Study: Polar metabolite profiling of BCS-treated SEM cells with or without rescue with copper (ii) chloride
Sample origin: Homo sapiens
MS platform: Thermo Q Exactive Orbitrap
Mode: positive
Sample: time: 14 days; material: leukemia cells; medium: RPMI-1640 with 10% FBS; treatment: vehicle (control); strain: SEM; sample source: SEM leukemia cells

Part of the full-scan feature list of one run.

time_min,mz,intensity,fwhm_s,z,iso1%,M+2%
7.61,184.108,2.9e5,59,-,-,-
7.61,187.180,2.4e5,151,-,-,-
7.61,146.081,2.1e5,28,-,-,-
7.61,194.113,2.0e5,13,-,-,-
7.61,229.154,1.9e5,13,-,-,-
7.61,186.124,1.8e5,49,-,-,-
7.61,137.060,1.1e5,15,-,-,-
7.61,237.169,1.1e5,136,-,-,-
7.61,787.161,1.1e5,9,-,-,-
7.61,121.065,1.1e5,12,-,-,-
7.61,270.085,7.8e4,7,-,-,-
7.61,98.077,7.8e4,10,-,-,-
7.61,125.096,7.0e4,33,-,-,-
7.61,236.072,6.6e4,6,-,-,-
7.61,301.089,6.6e4,9,-,-,-
7.61,462.145,6.5e4,15,-,-,-
7.61,336.325,6.0e4,30,-,-,-
7.61,430.239,6.0e4,6,-,-,-
7.64,428.092,2.6e5,10,-,-,-
7.64,133.061,9.9e4,18,-,-,-
7.64,293.060,8.7e4,9,-,-,-
7.64,247.087,8.6e4,10,-,-,-
7.64,201.051,7.9e4,16,-,-,-
7.66,194.102,6.0e4,12,-,-,-
7.66,273.108,6.0e4,7,-,-,-
7.68,786.158,3.0e5,10,-,-,-
7.68,123.040,1.7e5,51,-,-,-
7.68,100.076,1.2e5,137,-,-,-
7.68,151.050,1.2e5,27,-,-,-
7.68,107.070,8.3e4,21,-,-,-
7.68,141.091,7.7e4,43,-,-,-
7.68,143.107,6.9e4,24,-,-,-
7.68,200.103,6.7e4,27,-,-,-
7.68,185.117,6.6e4,13,-,-,-
7.71,332.097,1.3e5,16,-,-,-
7.71,175.123,7.9e4,46,-,-,-
7.71,141.051,6.7e4,16,-,-,-
7.71,101.071,6.6e4,33,-,-,-
7.71,814.928,6.4e4,10,-,-,-
7.73,186.149,6.6e4,31,-,-,-
